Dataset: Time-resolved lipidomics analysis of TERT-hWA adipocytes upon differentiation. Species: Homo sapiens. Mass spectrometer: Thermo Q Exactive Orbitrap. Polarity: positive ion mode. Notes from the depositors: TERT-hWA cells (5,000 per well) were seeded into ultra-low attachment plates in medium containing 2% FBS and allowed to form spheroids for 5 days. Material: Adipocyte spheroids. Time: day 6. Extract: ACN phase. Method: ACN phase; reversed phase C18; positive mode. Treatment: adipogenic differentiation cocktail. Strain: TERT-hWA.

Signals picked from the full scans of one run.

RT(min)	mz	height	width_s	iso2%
13.42	346.010	3.2e4	27	-
13.47	322.223	4.9e4	273	-
13.47	276.181	4.0e4	158	-
13.51	652.673	1.5e5	13	-
13.51	638.657	1.2e5	24	-
13.51	596.610	9.6e4	19	-
13.51	273.139	5.2e4	195	-
13.51	708.821	5.1e4	204	-
13.51	698.793	4.2e4	29	-
13.51	628.194	3.7e4	24	-
13.55	624.642	5.9e4	16	-
13.55	845.800	3.8e4	40	-
13.64	612.557	9.7e4	19	-
13.69	730.575	1.2e5	21	-
13.69	346.032	4.7e4	67	-
13.73	591.497	1.0e5	16	-
13.73	322.296	4.3e4	56	-
13.73	393.288	3.9e4	69	-
13.73	260.194	3.5e4	27	-
13.78	455.314	4.4e4	113	-
13.78	279.180	3.5e4	51	-
13.82	495.834	3.6e4	16	-
13.82	375.215	3.4e4	29	-
13.87	383.169	4.1e4	19	-
13.87	625.851	3.3e4	24	-
13.91	427.847	3.9e4	48	-
13.91	772.621	3.6e4	35	-
13.91	285.243	3.6e4	142	-
13.91	338.269	3.6e4	21	-
13.95	276.879	4.7e4	166	-
14.00	343.173	4.5e4	211	-
14.00	336.238	4.0e4	27	-
14.04	320.244	3.6e4	21	-
14.09	797.628	9.5e4	21	-
14.09	344.035	4.2e4	187	-
14.13	792.672	7.2e4	27	-
14.18	835.668	5.3e4	37	-
14.18	544.893	3.8e4	24	-
14.18	293.210	3.7e4	16	-
14.18	278.132	3.7e4	19	-
14.22	316.249	3.2e4	24	-
14.26	803.544	4.1e4	35	-
14.26	384.348	3.9e4	59	-
14.26	429.319	3.9e4	64	-
14.31	513.372	4.7e4	24	-
14.31	448.351	3.7e4	35	-
14.40	815.692	6.0e4	56	-
14.40	283.176	4.4e4	40	-
14.44	352.234	4.9e4	184	-
14.44	702.414	4.8e4	19	-
14.44	765.579	4.5e4	59	-
14.44	1032.775	4.4e4	75	-
14.44	560.424	3.6e4	19	-
14.49	327.382	4.6e4	90	-
14.49	488.956	3.9e4	13	-
14.53	268.155	6.2e4	664	-
14.53	304.212	4.7e4	69	-
14.53	665.462	3.8e4	21	-
14.53	305.252	3.7e4	37	-
14.58	271.227	4.2e4	45	-
14.58	601.473	3.4e4	19	-
14.62	626.214	4.5e4	93	-
14.62	316.175	4.1e4	104	-
14.62	300.254	3.8e4	59	-
14.66	399.179	6.5e4	778	-
14.66	350.218	5.1e4	342	-
14.66	468.816	3.8e4	24	-
14.66	415.186	3.7e4	35	-
14.75	513.372	4.4e4	27	-
14.75	336.238	3.7e4	16	-
14.80	384.348	4.1e4	27	-
14.80	260.194	4.0e4	35	-
14.84	400.904	5.1e4	294	-
14.84	293.136	4.1e4	56	-
14.84	330.264	3.8e4	77	-
14.89	366.264	4.3e4	51	-
14.93	326.254	4.6e4	101	-
14.93	309.284	4.4e4	112	-
14.93	298.246	4.2e4	35	-
14.97	800.306	1.1e5	11	-
14.97	604.791	4.1e4	37	-
14.97	381.341	3.9e4	43	-
15.02	399.200	3.7e4	24	-
15.06	694.720	8.0e4	19	-
15.06	645.544	8.0e4	13	-
15.06	640.589	5.7e4	27	-
15.06	631.555	5.1e4	11	-
15.06	338.269	4.0e4	19	-
15.11	613.184	4.6e4	64	-
15.15	470.813	4.6e4	53	-
15.15	538.800	4.3e4	35	-
15.15	295.943	3.5e4	24	-
15.20	619.528	1.1e5	16	-
15.20	322.296	4.4e4	104	-
15.20	495.835	4.2e4	83	-
15.20	479.394	3.8e4	27	-
15.20	342.301	3.7e4	27	-
15.20	283.175	3.7e4	27	-
15.24	279.180	3.9e4	11	-
15.28	260.194	4.3e4	29	-
15.28	293.210	4.3e4	53	-
15.28	289.141	3.8e4	21	-
15.33	255.121	4.7e4	51	-
15.33	326.254	4.6e4	19	-
15.37	1032.774	4.5e4	67	-
15.37	480.158	4.0e4	16	-
15.37	341.267	3.7e4	16	-
15.37	296.244	3.7e4	32	-
15.42	265.105	3.7e4	38	-
15.46	801.686	5.1e4	35	-
15.46	845.800	4.5e4	30	-
15.51	578.543	3.8e4	24	-
15.55	337.163	4.0e4	69	-
15.60	489.877	3.8e4	48	-
15.60	353.158	3.5e4	16	-
15.64	640.835	4.2e4	46	-
15.64	342.301	3.7e4	16	-
15.69	312.253	4.9e4	112	-
15.69	327.382	4.5e4	80	-
15.69	708.820	4.2e4	54	-
15.73	582.863	4.1e4	67	-
15.78	330.264	3.7e4	24	-
15.82	311.221	3.9e4	32	-
15.87	462.147	6.7e4	173	-
15.87	765.579	4.6e4	59	-
15.87	377.327	4.4e4	318	-
15.91	505.364	4.0e4	27	-
15.95	273.139	4.5e4	91	-
15.95	628.194	3.6e4	24	-
15.95	415.186	3.5e4	24	-
16.00	495.835	3.8e4	27	-
16.00	375.214	3.6e4	48	-
16.04	309.284	4.5e4	107	-
16.04	296.244	4.1e4	24	-
16.04	346.032	4.0e4	123	-
16.09	357.204	4.2e4	88	-
16.09	319.285	4.0e4	59	-
16.09	432.919	3.9e4	16	-
16.09	341.195	3.8e4	69	-
16.13	271.227	4.3e4	69	-
16.13	562.819	3.9e4	37	-
16.18	688.201	3.9e4	43	-
16.26	301.163	3.6e4	35	-
16.31	304.212	5.2e4	147	-
16.35	536.804	4.6e4	232	-
16.35	480.159	4.5e4	53	-
16.35	538.801	4.2e4	43	-
16.35	278.132	3.9e4	29	-
16.35	274.189	3.6e4	21	-
16.44	536.879	4.1e4	32	-
16.44	567.575	4.0e4	40	-
16.44	328.321	4.0e4	91	-
16.44	572.437	3.7e4	27	-
16.49	626.212	5.1e4	83	-
16.49	495.835	4.2e4	37	-
16.49	613.184	3.9e4	35	-
16.53	604.791	4.3e4	75	-
16.53	283.176	4.0e4	43	-
16.53	311.221	3.9e4	21	-
16.53	316.249	3.4e4	16	-
16.57	647.560	9.7e4	16	-
16.57	830.809	4.7e4	246	-
16.57	286.275	4.3e4	157	-
16.57	289.142	4.3e4	27	-
16.57	300.114	4.2e4	35	-
16.57	1032.774	4.1e4	37	-
16.57	291.194	4.0e4	32	-
16.62	468.891	5.2e4	139	-
16.62	697.851	3.7e4	21	-
16.66	476.905	5.2e4	254	-
16.66	326.254	4.9e4	149	-
16.66	954.757	4.2e4	40	-
16.66	760.585	4.0e4	21	-
16.75	393.288	5.2e4	21	-
16.75	628.194	4.6e4	27	-
16.75	625.850	4.0e4	59	-
16.75	296.244	4.0e4	27	-
16.75	289.178	3.7e4	19	-
16.80	310.201	4.7e4	88	-
16.80	693.838	3.8e4	11	-
16.84	327.382	4.0e4	19	-
16.84	284.186	3.7e4	24	-
16.84	379.253	3.4e4	21	-
16.88	330.264	4.2e4	59	-
16.93	920.313	1.2e5	11	67
16.93	431.239	4.8e4	321	-
16.98	321.206	3.6e4	19	-
17.02	845.801	4.8e4	75	-
17.02	489.877	4.2e4	51	-
17.06	278.132	4.9e4	30	-
17.06	328.248	4.5e4	56	-
17.06	338.232	3.9e4	59	-
17.11	572.848	3.9e4	19	-
17.15	1054.299	1.0e5	11	95
17.15	286.165	3.8e4	13	-
17.24	375.214	4.0e4	40	-
17.24	348.202	4.0e4	27	-
17.24	536.879	3.9e4	21	-
17.24	672.527	3.8e4	16	-
17.29	322.223	4.8e4	184	-
17.33	479.394	4.6e4	24	-
17.33	399.250	4.6e4	275	-
17.33	276.120	4.3e4	56	-
17.33	392.229	3.7e4	27	-
17.38	265.105	4.2e4	30	-
17.38	298.246	4.1e4	35	-
17.38	429.320	4.1e4	24	-
17.38	305.172	3.8e4	24	-
17.38	421.889	3.8e4	62	-
17.42	286.274	4.9e4	35	-
17.47	625.850	4.2e4	22	-
17.47	563.822	4.0e4	43	-
17.47	312.253	3.5e4	16	-
17.51	344.186	4.4e4	21	-
17.51	555.177	4.2e4	59	-
17.51	307.304	3.7e4	29	-
17.56	350.218	4.8e4	64	-
17.56	285.243	4.6e4	213	-
17.56	672.527	4.5e4	27	-
17.56	489.877	4.3e4	35	-
17.56	432.919	4.2e4	29	-
17.60	300.114	4.5e4	64	-
17.60	252.217	4.5e4	11	-
17.65	332.916	5.6e4	664	-
17.65	273.139	4.4e4	24	-
17.65	399.200	4.0e4	88	-
17.65	582.863	3.8e4	30	-
17.69	562.521	4.4e4	19	-
17.69	538.800	4.0e4	43	-
17.74	409.272	5.6e4	557	-
17.74	448.292	4.1e4	83	-
17.74	367.211	3.5e4	27	-
17.78	352.234	5.5e4	109	-
17.78	495.835	3.9e4	51	-
17.78	318.119	3.8e4	29	-
17.82	300.181	5.9e4	320	-
17.82	400.903	5.5e4	221	-
17.82	845.801	5.1e4	85	-
17.82	327.382	4.8e4	32	-
17.82	703.868	4.5e4	42	-
17.82	479.394	4.2e4	21	-
17.82	855.831	4.0e4	13	-
17.82	560.424	3.6e4	27	-
17.82	355.173	3.4e4	24	-
17.87	439.873	4.3e4	29	-
17.87	274.189	3.9e4	21	-
17.91	1129.319	1.1e5	11	-
17.91	448.351	4.3e4	51	-
17.96	427.246	5.2e4	312	-
17.96	470.813	4.8e4	128	-
17.96	1032.774	4.4e4	83	-
17.96	279.180	4.1e4	32	-
17.96	265.105	4.0e4	13	-
17.96	344.207	3.5e4	16	-
18.00	279.121	4.6e4	200	-
18.00	954.757	4.5e4	72	-
18.00	582.863	4.3e4	40	-
18.00	601.472	3.8e4	29	-
18.00	289.178	3.7e4	69	-
18.05	556.945	3.9e4	19	-
18.05	256.155	3.8e4	29	-
18.09	803.544	5.5e4	322	-
18.09	402.825	4.6e4	90	-
18.13	369.298	4.8e4	40	-
18.18	462.147	6.7e4	173	-
18.22	310.201	5.1e4	107	-
18.22	368.293	4.2e4	50	-
18.22	305.172	4.1e4	21	-
18.22	408.333	4.0e4	53	-
18.22	426.842	3.9e4	66	-
18.22	392.229	3.9e4	13	-
18.27	327.382	5.4e4	85	-
18.27	253.105	4.4e4	56	-
18.27	431.238	4.1e4	21	-
18.31	604.791	4.8e4	27	-
18.31	318.228	3.9e4	37	-
18.36	613.184	5.3e4	136	-
18.40	298.246	4.3e4	40	-
18.44	352.103	7.2e4	863	-
18.44	283.176	4.3e4	83	-
18.44	301.163	4.2e4	19	-
18.44	421.889	3.6e4	21	-
18.49	375.214	4.6e4	42	-
18.49	319.285	4.3e4	40	-
18.49	253.121	4.0e4	42	-
18.49	321.240	3.9e4	29	-
18.53	359.241	1.6e5	716	-
18.53	351.178	4.7e4	43	-
18.53	341.267	4.4e4	53	-
18.53	399.200	3.7e4	35	-
18.58	513.372	5.7e4	163	-
18.58	439.872	4.4e4	21	-
18.58	385.293	4.3e4	58	-
18.62	252.217	5.5e4	56	-
18.62	368.426	4.9e4	152	-
18.62	538.801	4.3e4	53	-
18.67	479.394	4.4e4	40	-
18.67	289.178	4.0e4	16	-
18.67	628.194	4.0e4	27	-
18.71	740.678	5.6e4	11	-
18.71	300.254	5.2e4	271	-
18.71	563.823	4.9e4	32	-
18.71	344.035	4.8e4	235	-
18.71	350.218	4.0e4	40	-
18.75	954.756	4.8e4	32	-
18.75	321.206	4.6e4	90	-
18.75	441.211	3.9e4	29	-
18.80	514.876	6.0e4	683	-
18.80	304.212	4.8e4	231	-
18.80	273.139	4.7e4	98	-
18.80	315.150	4.1e4	24	-
18.84	290.867	4.6e4	19	-
18.84	286.274	4.1e4	35	-
18.84	267.269	3.9e4	21	-
18.84	328.322	3.8e4	37	-
18.84	312.253	3.8e4	24	-
18.89	513.372	5.1e4	19	-
18.89	555.177	4.7e4	35	-
18.89	319.285	4.3e4	24	-
18.97	568.325	4.0e4	35	-
19.02	393.288	5.6e4	64	-
19.02	318.228	5.0e4	32	-
19.02	381.341	4.6e4	138	-
19.02	279.180	4.4e4	58	-
19.02	289.142	3.8e4	27	-
19.06	293.210	5.5e4	301	-
19.06	377.327	5.3e4	192	-
19.06	538.164	5.1e4	171	-
19.06	353.158	4.9e4	200	-
19.06	295.190	4.6e4	66	-
19.06	341.094	4.5e4	50	-
19.06	379.253	4.3e4	11	-
19.06	384.348	4.1e4	35	-
19.11	427.246	5.0e4	114	-
19.11	544.892	4.7e4	64	-
19.15	439.872	4.4e4	72	-
19.15	267.232	4.3e4	50	-
19.20	828.811	1.4e5	868	-
19.20	298.246	5.3e4	40	-
19.20	283.176	4.6e4	32	-
19.20	286.165	4.4e4	50	-
19.20	457.351	3.9e4	24	-
19.20	276.119	3.8e4	56	-
19.24	762.821	7.0e4	873	-
19.24	888.767	4.6e4	58	-
19.24	604.791	4.2e4	37	-
19.28	344.186	4.9e4	56	-
19.28	448.351	4.8e4	72	-
19.28	432.919	3.7e4	37	-
19.33	468.816	5.5e4	135	-
19.33	286.274	4.9e4	42	-
19.33	495.835	4.5e4	72	-
19.33	341.267	4.1e4	16	-
19.33	283.973	4.0e4	24	-
19.33	318.119	3.6e4	27	-
19.37	906.827	9.1e4	738	-
19.37	886.769	5.9e4	496	-
19.37	635.880	5.9e4	397	-
19.37	271.227	5.6e4	176	-
19.37	489.877	4.7e4	88	-
19.37	672.527	4.1e4	82	-
19.42	330.264	4.4e4	35	-
19.42	321.240	4.3e4	53	-
19.46	974.815	6.3e4	727	-
19.46	431.239	5.1e4	37	-
19.46	556.944	4.5e4	48	-
19.51	344.035	5.4e4	80	-
19.51	369.298	3.7e4	32	-
19.55	379.253	4.8e4	19	-
19.55	555.177	4.3e4	29	-
19.55	913.788	3.9e4	13	-
19.59	283.176	4.2e4	13	-
19.59	291.157	4.0e4	37	-
19.64	700.628	1.2e5	21	-
19.64	432.919	4.6e4	13	-
19.64	563.371	4.5e4	24	-
19.64	601.472	4.5e4	13	-
19.64	375.214	4.3e4	13	-
19.68	898.790	1.3e5	21	-
19.68	903.741	9.3e4	13	-
19.68	702.537	5.2e4	162	-
19.68	954.756	4.7e4	16	-
19.68	257.175	3.8e4	21	-
19.73	322.223	5.0e4	64	-
19.73	563.822	4.0e4	37	-
19.77	851.711	5.6e4	19	-
19.82	877.726	1.1e5	16	-
19.82	872.771	9.4e4	24	-
19.82	446.888	8.1e4	930	-
19.82	402.825	5.3e4	90	-
19.86	768.709	7.3e4	16	-
19.86	773.664	6.1e4	11	-
19.86	344.186	5.8e4	27	-
19.86	352.234	4.7e4	64	-
19.86	538.800	4.6e4	80	-
19.86	322.296	4.4e4	77	-
19.86	400.298	4.2e4	19	-
19.90	468.891	5.6e4	178	-
19.90	328.248	5.6e4	218	-
19.99	330.264	4.4e4	35	-
